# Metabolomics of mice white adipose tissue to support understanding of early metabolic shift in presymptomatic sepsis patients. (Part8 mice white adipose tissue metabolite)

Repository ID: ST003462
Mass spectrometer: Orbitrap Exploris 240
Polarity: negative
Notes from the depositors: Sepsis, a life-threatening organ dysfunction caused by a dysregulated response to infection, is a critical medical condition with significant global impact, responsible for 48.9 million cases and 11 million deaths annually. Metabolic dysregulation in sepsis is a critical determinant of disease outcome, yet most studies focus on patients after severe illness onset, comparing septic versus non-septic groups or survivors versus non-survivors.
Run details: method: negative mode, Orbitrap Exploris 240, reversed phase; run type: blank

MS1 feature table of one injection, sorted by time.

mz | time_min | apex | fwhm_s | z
262.858 | 13.50 | 4.2e4 | 11 | -
483.792 | 13.50 | 3.2e4 | 7 | -
617.767 | 13.50 | 3.2e4 | 14 | -
394.818 | 13.50 | 2.9e4 | 12 | -
402.851 | 13.50 | 2.7e4 | 17 | -
426.103 | 13.50 | 2.7e4 | 7 | -
494.815 | 13.50 | 2.7e4 | 7 | -
602.766 | 13.50 | 2.5e4 | 10 | -
175.962 | 13.51 | 5.8e4 | 9 | -
162.933 | 13.51 | 3.9e4 | 14 | -
557.813 | 13.51 | 3.7e4 | 10 | -
86.947 | 13.51 | 3.2e4 | 7 | -
266.897 | 13.51 | 3.2e4 | 9 | -
124.891 | 13.51 | 3.1e4 | 11 | -
236.920 | 13.51 | 3.1e4 | 26 | -
654.721 | 13.51 | 3.0e4 | 7 | -
174.961 | 13.51 | 2.3e4 | 5 | -
576.863 | 13.52 | 4.6e4 | 81 | -
216.870 | 13.52 | 3.8e4 | 28 | -
407.879 | 13.52 | 3.0e4 | 4 | -
262.888 | 13.52 | 2.9e4 | 5 | -
123.911 | 13.52 | 2.8e4 | 11 | -
101.981 | 13.54 | 3.7e4 | 28 | -
206.855 | 13.54 | 3.5e4 | 18 | -
426.829 | 13.55 | 4.0e4 | 68 | -
582.881 | 13.55 | 3.8e4 | 14 | -
333.864 | 13.55 | 3.6e4 | 27 | -
204.974 | 13.55 | 3.6e4 | 20 | -
344.864 | 13.55 | 3.4e4 | 12 | -
209.928 | 13.55 | 2.6e4 | 5 | -
168.836 | 13.55 | 2.6e4 | 14 | -
290.890 | 13.55 | 2.5e4 | 5 | -
176.949 | 13.56 | 3.7e4 | 22 | -
117.000 | 13.56 | 3.6e4 | 15 | -
102.934 | 13.57 | 7.0e4 | 7 | -
250.884 | 13.57 | 3.8e4 | 43 | -
544.818 | 13.57 | 3.4e4 | 27 | -
141.936 | 13.57 | 3.3e4 | 16 | -
790.696 | 13.57 | 3.2e4 | 11 | -
355.849 | 13.57 | 3.1e4 | 16 | -
314.848 | 13.57 | 2.9e4 | 9 | -
452.923 | 13.58 | 3.8e4 | 16 | -
594.838 | 13.58 | 3.3e4 | 4 | -
146.884 | 13.58 | 2.8e4 | 5 | -
766.694 | 13.58 | 2.7e4 | 7 | -
102.957 | 13.58 | 2.7e4 | 6 | -
464.803 | 13.59 | 3.9e4 | 27 | -
327.906 | 13.59 | 3.4e4 | 13 | -
679.705 | 13.59 | 2.9e4 | 10 | -
860.677 | 13.59 | 2.6e4 | 11 | -
244.884 | 13.60 | 3.1e4 | 9 | -
466.796 | 13.60 | 3.1e4 | 9 | -
241.914 | 13.61 | 6.2e4 | 9 | -
325.907 | 13.61 | 5.2e4 | 75 | -
147.947 | 13.61 | 5.0e4 | 67 | -
271.874 | 13.61 | 4.4e4 | 53 | -
372.901 | 13.61 | 3.7e4 | 5 | -
306.908 | 13.61 | 3.1e4 | 13 | -
669.749 | 13.61 | 3.0e4 | 6 | -
102.934 | 13.62 | 8.6e4 | 5 | -
223.951 | 13.62 | 5.2e4 | 71 | -
612.748 | 13.62 | 4.3e4 | 6 | -
297.925 | 13.62 | 4.2e4 | 41 | -
610.810 | 13.62 | 4.1e4 | 32 | -
257.920 | 13.62 | 4.1e4 | 30 | -
266.897 | 13.62 | 3.8e4 | 9 | -
450.841 | 13.62 | 3.6e4 | 6 | -
319.890 | 13.62 | 3.3e4 | 6 | -
147.942 | 13.62 | 3.2e4 | 30 | -
147.935 | 13.62 | 3.1e4 | 15 | -
130.984 | 13.62 | 2.9e4 | 8 | -
756.740 | 13.62 | 2.9e4 | 11 | -
321.889 | 13.62 | 2.7e4 | 5 | -
299.825 | 13.62 | 2.6e4 | 6 | -
480.793 | 13.62 | 2.5e4 | 6 | -
219.951 | 13.63 | 1.1e5 | 9 | -
256.868 | 13.63 | 4.2e4 | 94 | -
262.858 | 13.63 | 3.9e4 | 16 | -
238.858 | 13.63 | 3.4e4 | 35 | -
204.897 | 13.63 | 3.2e4 | 5 | -
611.717 | 13.63 | 2.9e4 | 8 | -
367.877 | 13.63 | 2.7e4 | 11 | -
294.880 | 13.65 | 3.6e4 | 7 | -
267.934 | 13.65 | 3.5e4 | 13 | -
318.891 | 13.65 | 2.8e4 | 15 | -
417.849 | 13.65 | 2.6e4 | 7 | -
328.891 | 13.66 | 3.5e4 | 18 | -
355.849 | 13.66 | 3.4e4 | 8 | -
157.863 | 13.66 | 2.7e4 | 13 | -
518.831 | 13.67 | 3.9e4 | 11 | -
517.779 | 13.67 | 3.4e4 | 7 | -
208.922 | 13.67 | 2.7e4 | 4 | -
472.812 | 13.67 | 2.5e4 | 7 | -
342.854 | 13.68 | 4.3e4 | 35 | -
455.786 | 13.68 | 3.7e4 | 17 | -
189.940 | 13.68 | 3.2e4 | 8 | -
403.850 | 13.68 | 2.9e4 | 5 | -
321.872 | 13.68 | 2.7e4 | 11 | -
130.939 | 13.68 | 2.4e4 | 9 | -
126.874 | 13.69 | 5.2e4 | 192 | -
284.878 | 13.69 | 3.3e4 | 7 | -
330.899 | 13.69 | 2.7e4 | 7 | -
186.934 | 13.70 | 3.2e4 | 19 | -
256.920 | 13.70 | 2.9e4 | 8 | -
209.929 | 13.70 | 2.7e4 | 5 | -
404.954 | 13.70 | 2.6e4 | 13 | -
365.884 | 13.71 | 4.8e4 | 17 | -
380.922 | 13.71 | 4.3e4 | 103 | -
538.801 | 13.71 | 3.5e4 | 6 | -
541.824 | 13.71 | 3.5e4 | 21 | -
276.896 | 13.71 | 3.1e4 | 11 | -
418.846 | 13.71 | 2.4e4 | 7 | -
257.920 | 13.72 | 3.5e4 | 6 | -
218.868 | 13.72 | 3.5e4 | 5 | -
128.871 | 13.72 | 3.3e4 | 7 | -
261.889 | 13.72 | 2.9e4 | 6 | -
388.889 | 13.72 | 2.7e4 | 3 | -
258.890 | 13.72 | 2.7e4 | 14 | -
347.841 | 13.72 | 2.4e4 | 6 | -
330.826 | 13.73 | 3.8e4 | 7 | -
181.907 | 13.73 | 3.4e4 | 30 | -
221.842 | 13.73 | 3.3e4 | 6 | -
598.854 | 13.73 | 3.1e4 | 10 | -
102.957 | 13.73 | 2.9e4 | 10 | -
766.695 | 13.73 | 2.8e4 | 4 | -
309.174 | 13.73 | 2.6e4 | 7 | -
102.934 | 13.74 | 7.8e4 | 5 | -
464.803 | 13.74 | 3.3e4 | 16 | -
136.872 | 13.74 | 3.2e4 | 6 | -
152.978 | 13.74 | 3.1e4 | 5 | -
690.750 | 13.74 | 3.0e4 | 7 | -
324.846 | 13.74 | 2.4e4 | 3 | -
209.919 | 13.75 | 4.2e4 | 9 | -
146.884 | 13.75 | 3.5e4 | 28 | -
285.853 | 13.77 | 3.8e4 | 41 | -
100.953 | 13.77 | 3.7e4 | 3 | -
357.922 | 13.77 | 3.5e4 | 26 | -
407.879 | 13.77 | 3.3e4 | 11 | -
350.858 | 13.77 | 3.3e4 | 7 | -
320.834 | 13.77 | 3.3e4 | 23 | -
414.851 | 13.78 | 3.9e4 | 24 | -
218.952 | 13.78 | 3.8e4 | 13 | -
237.959 | 13.78 | 3.5e4 | 5 | -
591.762 | 13.78 | 3.4e4 | 9 | -
134.875 | 13.78 | 2.6e4 | 5 | -
175.962 | 13.79 | 5.3e4 | 23 | -
372.901 | 13.79 | 4.3e4 | 54 | -
507.876 | 13.79 | 3.6e4 | 19 | -
344.864 | 13.79 | 3.3e4 | 16 | -
384.874 | 13.80 | 4.5e4 | 57 | -
305.870 | 13.80 | 4.1e4 | 36 | -
214.880 | 13.80 | 3.3e4 | 14 | -
464.164 | 13.80 | 2.7e4 | 9 | -
394.817 | 13.80 | 2.6e4 | 7 | -
154.974 | 13.81 | 4.5e4 | 41 | -
276.896 | 13.81 | 3.4e4 | 7 | -
306.925 | 13.81 | 3.0e4 | 8 | -
159.008 | 13.81 | 2.9e4 | 8 | -
575.976 | 13.81 | 2.8e4 | 9 | -
182.902 | 13.82 | 3.9e4 | 41 | -
130.984 | 13.82 | 3.0e4 | 11 | -
248.922 | 13.82 | 3.0e4 | 26 | -
327.907 | 13.82 | 2.9e4 | 3 | -
244.884 | 13.82 | 2.7e4 | 9 | -
299.825 | 13.82 | 2.5e4 | 5 | -
601.792 | 13.82 | 2.4e4 | 6 | -
667.705 | 13.82 | 2.4e4 | 6 | -
343.893 | 13.83 | 3.4e4 | 22 | -
363.882 | 13.83 | 3.3e4 | 10 | -
756.739 | 13.83 | 3.2e4 | 7 | -
75.009 | 13.83 | 2.9e4 | 8 | -
538.826 | 13.83 | 2.8e4 | 16 | -
493.820 | 13.83 | 2.7e4 | 9 | -
251.938 | 13.84 | 4.4e4 | 73 | -
241.914 | 13.84 | 4.0e4 | 14 | -
611.717 | 13.84 | 3.0e4 | 9 | -
230.905 | 13.84 | 2.7e4 | 7 | -
102.933 | 13.85 | 8.0e4 | 4 | -
206.855 | 13.85 | 4.2e4 | 33 | -
306.859 | 13.85 | 2.9e4 | 5 | -
149.004 | 13.86 | 4.6e4 | 110 | -
355.849 | 13.86 | 3.8e4 | 26 | -
178.961 | 13.86 | 3.6e4 | 4 | -
256.921 | 13.86 | 3.2e4 | 4 | -
553.876 | 13.86 | 2.4e4 | 9 | -
328.891 | 13.87 | 3.7e4 | 33 | -
582.881 | 13.87 | 3.6e4 | 6 | -
498.851 | 13.87 | 2.9e4 | 7 | -
128.871 | 13.87 | 2.6e4 | 9 | -
472.812 | 13.87 | 2.5e4 | 14 | -
284.878 | 13.89 | 3.3e4 | 7 | -
290.890 | 13.89 | 3.3e4 | 41 | -
141.936 | 13.89 | 3.1e4 | 7 | -
117.000 | 13.89 | 3.1e4 | 12 | -
365.885 | 13.89 | 3.0e4 | 4 | -
308.864 | 13.89 | 2.6e4 | 5 | -
324.846 | 13.89 | 2.3e4 | 7 | -
617.769 | 13.90 | 3.6e4 | 12 | -
483.792 | 13.90 | 3.2e4 | 10 | -
403.849 | 13.90 | 3.2e4 | 16 | -
172.830 | 13.90 | 2.8e4 | 7 | -
579.812 | 13.90 | 2.7e4 | 5 | -
335.881 | 13.90 | 2.6e4 | 3 | -
602.765 | 13.90 | 2.5e4 | 7 | -
161.885 | 13.90 | 2.3e4 | 6 | -
168.836 | 13.91 | 3.1e4 | 4 | -
292.884 | 13.92 | 2.9e4 | 6 | -
209.928 | 13.92 | 2.5e4 | 6 | -
388.889 | 13.92 | 2.4e4 | 6 | -
248.922 | 13.93 | 3.5e4 | 6 | -
641.777 | 13.93 | 3.3e4 | 16 | -
167.924 | 13.93 | 2.7e4 | 12 | -
747.692 | 13.94 | 4.9e4 | 64 | -
186.934 | 13.94 | 4.3e4 | 15 | -
544.819 | 13.94 | 3.9e4 | 12 | -
246.908 | 13.94 | 3.3e4 | 9 | -
102.934 | 13.95 | 8.4e4 | 11 | -
204.974 | 13.95 | 3.6e4 | 12 | -
218.952 | 13.95 | 3.4e4 | 10 | -
340.203 | 13.95 | 3.0e4 | 29 | -
330.899 | 13.95 | 2.9e4 | 7 | -
394.818 | 13.95 | 2.7e4 | 6 | -
178.904 | 13.95 | 2.7e4 | 3 | -
462.878 | 13.96 | 9.4e4 | 16 | -
319.890 | 13.96 | 4.6e4 | 22 | -
790.695 | 13.96 | 3.1e4 | 7 | -
318.891 | 13.96 | 2.5e4 | 6 | -
418.846 | 13.97 | 3.3e4 | 7 | -
321.889 | 13.97 | 2.6e4 | 5 | -
793.691 | 13.98 | 3.6e4 | 13 | -
452.923 | 13.98 | 3.2e4 | 9 | -
437.814 | 13.98 | 2.9e4 | 3 | -
260.902 | 13.98 | 2.6e4 | 4 | -
350.858 | 13.98 | 2.6e4 | 7 | -
136.906 | 13.99 | 4.5e4 | 23 | -
518.831 | 13.99 | 3.8e4 | 18 | -
333.864 | 13.99 | 2.9e4 | 5 | -
148.939 | 13.99 | 2.6e4 | 6 | -
250.884 | 14.02 | 3.7e4 | 30 | -
318.798 | 14.02 | 3.2e4 | 3 | -
276.896 | 14.02 | 3.1e4 | 7 | -
208.977 | 14.02 | 3.1e4 | 23 | -
187.873 | 14.02 | 3.0e4 | 14 | -
550.799 | 14.02 | 3.0e4 | 26 | -
157.863 | 14.02 | 2.6e4 | 11 | -
159.008 | 14.02 | 2.6e4 | 8 | -
644.849 | 14.02 | 2.5e4 | 5 | -
407.879 | 14.02 | 2.5e4 | 7 | -
451.808 | 14.03 | 3.5e4 | 50 | -
251.915 | 14.03 | 3.0e4 | 43 | -
193.997 | 14.04 | 3.1e4 | 5 | -
335.881 | 14.04 | 3.0e4 | 10 | -
299.825 | 14.04 | 2.7e4 | 11 | -
175.961 | 14.05 | 4.8e4 | 11 | -
325.907 | 14.05 | 4.2e4 | 19 | -
262.858 | 14.05 | 3.4e4 | 16 | -
617.767 | 14.05 | 3.2e4 | 11 | -
199.894 | 14.05 | 3.0e4 | 5 | -
414.851 | 14.05 | 3.0e4 | 7 | -
553.876 | 14.05 | 2.9e4 | 5 | -
244.884 | 14.05 | 2.7e4 | 12 | -
488.808 | 14.05 | 2.5e4 | 7 | -
302.874 | 14.06 | 3.5e4 | 24 | -
403.849 | 14.06 | 3.3e4 | 5 | -
766.695 | 14.06 | 3.2e4 | 17 | -
398.887 | 14.06 | 3.1e4 | 7 | -
385.163 | 14.06 | 3.0e4 | 7 | -
350.858 | 14.07 | 2.9e4 | 7 | -
324.908 | 14.08 | 3.7e4 | 34 | -
556.791 | 14.08 | 3.0e4 | 5 | -
606.734 | 14.08 | 2.6e4 | 5 | -
488.779 | 14.09 | 3.5e4 | 16 | -
100.953 | 14.09 | 3.4e4 | 7 | -
330.899 | 14.09 | 3.3e4 | 6 | -
314.848 | 14.09 | 3.1e4 | 5 | -
532.810 | 14.09 | 3.1e4 | 10 | -
141.936 | 14.09 | 2.9e4 | 7 | -
312.837 | 14.10 | 4.8e4 | 7 | -
259.872 | 14.10 | 3.9e4 | 9 | -
285.853 | 14.10 | 3.4e4 | 15 | -
236.920 | 14.10 | 3.3e4 | 34 | -
284.878 | 14.10 | 2.9e4 | 10 | -
128.871 | 14.10 | 2.3e4 | 7 | -
860.677 | 14.12 | 3.4e4 | 8 | -
187.097 | 14.12 | 3.0e4 | 5 | -
102.934 | 14.13 | 8.2e4 | 7 | -
181.907 | 14.13 | 3.6e4 | 14 | -
130.984 | 14.13 | 3.5e4 | 18 | -
340.203 | 14.13 | 3.0e4 | 5 | -
148.939 | 14.13 | 2.9e4 | 8 | -
237.959 | 14.13 | 2.9e4 | 7 | -
223.951 | 14.14 | 4.6e4 | 18 | -
464.163 | 14.14 | 3.9e4 | 7 | -
611.717 | 14.14 | 3.3e4 | 3 | -
203.074 | 14.14 | 2.7e4 | 8 | -
216.870 | 14.15 | 3.3e4 | 26 | -
174.952 | 14.15 | 3.2e4 | 14 | -
204.897 | 14.15 | 2.5e4 | 14 | -
112.988 | 14.16 | 4.1e4 | 4 | -
133.904 | 14.16 | 4.1e4 | 24 | -
173.876 | 14.16 | 4.1e4 | 12 | -
271.874 | 14.16 | 4.0e4 | 14 | -
246.908 | 14.16 | 3.8e4 | 6 | -
321.872 | 14.16 | 3.6e4 | 7 | -
276.896 | 14.16 | 3.2e4 | 21 | -
539.826 | 14.16 | 3.1e4 | 12 | -
407.879 | 14.16 | 2.9e4 | 9 | -
463.890 | 14.17 | 3.8e4 | 21 | -
318.798 | 14.17 | 3.5e4 | 16 | -
218.952 | 14.17 | 3.4e4 | 24 | -
235.827 | 14.17 | 2.5e4 | 5 | -
209.918 | 14.17 | 2.3e4 | 7 | -
231.871 | 14.18 | 4.0e4 | 16 | -
262.888 | 14.18 | 3.9e4 | 37 | -
238.858 | 14.18 | 3.7e4 | 23 | -
690.749 | 14.18 | 3.5e4 | 14 | -
452.923 | 14.18 | 3.3e4 | 3 | -
641.777 | 14.18 | 2.5e4 | 5 | -
468.816 | 14.19 | 4.4e4 | 47 | -
673.742 | 14.19 | 3.9e4 | 25 | -
147.939 | 14.19 | 3.5e4 | 49 | -
348.839 | 14.19 | 3.2e4 | 10 | -
466.796 | 14.19 | 3.2e4 | 5 | -
778.711 | 14.19 | 3.0e4 | 5 | -
178.949 | 14.19 | 2.7e4 | 9 | -
405.848 | 14.19 | 2.5e4 | 4 | -
556.719 | 14.20 | 3.7e4 | 9 | -
261.881 | 14.20 | 3.6e4 | 3 | -
224.909 | 14.20 | 3.5e4 | 8 | -
541.824 | 14.21 | 3.9e4 | 16 | -
193.997 | 14.21 | 3.8e4 | 5 | -
204.974 | 14.21 | 3.4e4 | 10 | -
261.889 | 14.21 | 3.3e4 | 30 | -
260.902 | 14.21 | 3.1e4 | 7 | -
482.811 | 14.21 | 2.8e4 | 12 | -
117.000 | 14.22 | 3.3e4 | 3 | -
367.877 | 14.22 | 3.1e4 | 12 | -
292.883 | 14.22 | 2.9e4 | 7 | -
450.843 | 14.24 | 3.1e4 | 5 | -
403.849 | 14.24 | 2.4e4 | 5 | -
89.941 | 14.25 | 4.4e4 | 49 | -
147.935 | 14.25 | 2.9e4 | 26 | -
214.880 | 14.25 | 2.8e4 | 8 | -
157.881 | 14.25 | 2.4e4 | 8 | -
191.946 | 14.26 | 3.5e4 | 12 | -
161.885 | 14.26 | 2.3e4 | 5 | -
175.961 | 14.27 | 5.1e4 | 7 | -
538.801 | 14.27 | 3.7e4 | 10 | -
146.884 | 14.27 | 3.5e4 | 9 | -
617.767 | 14.27 | 3.3e4 | 4 | -
154.974 | 14.27 | 3.2e4 | 8 | -
114.949 | 14.27 | 3.1e4 | 5 | -
136.872 | 14.28 | 4.3e4 | 26 | -
320.833 | 14.28 | 3.5e4 | 8 | -
266.897 | 14.28 | 3.5e4 | 10 | -
258.890 | 14.28 | 3.2e4 | 22 | -
130.940 | 14.28 | 2.8e4 | 7 | -
86.947 | 14.28 | 2.6e4 | 5 | -
494.815 | 14.28 | 2.5e4 | 5 | -
274.960 | 14.29 | 4.6e4 | 22 | -
186.934 | 14.29 | 3.3e4 | 8 | -
236.880 | 14.29 | 2.6e4 | 3 | -
654.721 | 14.29 | 2.4e4 | 7 | -
544.819 | 14.30 | 4.4e4 | 17 | -
228.897 | 14.30 | 3.5e4 | 14 | -
167.924 | 14.30 | 2.7e4 | 5 | -
314.848 | 14.30 | 2.3e4 | 5 | -
407.879 | 14.31 | 3.1e4 | 3 | -
336.846 | 14.31 | 2.8e4 | 5 | -
162.933 | 14.32 | 4.1e4 | 4 | -
557.871 | 14.32 | 3.4e4 | 11 | -
308.864 | 14.32 | 3.3e4 | 12 | -
271.874 | 14.32 | 3.1e4 | 5 | -
321.872 | 14.32 | 3.1e4 | 7 | -
404.954 | 14.33 | 4.4e4 | 18 | -
394.817 | 14.33 | 3.1e4 | 14 | -
214.926 | 14.33 | 3.0e4 | 9 | -
553.876 | 14.33 | 2.7e4 | 10 | -
168.836 | 14.34 | 3.6e4 | 35 | -
218.868 | 14.34 | 3.6e4 | 4 | -
538.826 | 14.36 | 2.6e4 | 9 | -
309.857 | 14.37 | 4.6e4 | 87 | -
365.884 | 14.37 | 3.6e4 | 9 | -
100.953 | 14.37 | 3.6e4 | 9 | -
128.871 | 14.37 | 3.1e4 | 8 | -
157.863 | 14.37 | 2.6e4 | 10 | -
312.172 | 14.38 | 4.9e4 | 51 | -
199.851 | 14.38 | 3.8e4 | 5 | -
325.907 | 14.38 | 3.5e4 | 17 | -
189.940 | 14.38 | 3.3e4 | 6 | -
384.874 | 14.39 | 4.5e4 | 32 | -
410.198 | 14.39 | 3.4e4 | 5 | -
343.893 | 14.39 | 3.2e4 | 9 | -
102.934 | 14.40 | 9.1e4 | 28 | -
470.198 | 14.40 | 7.9e4 | 11 | -
440.156 | 14.40 | 6.4e4 | 18 | -
445.239 | 14.40 | 6.4e4 | 12 | -
497.157 | 14.40 | 5.0e4 | 7 | -
446.103 | 14.40 | 4.8e4 | 16 | -
141.936 | 14.40 | 4.2e4 | 14 | -
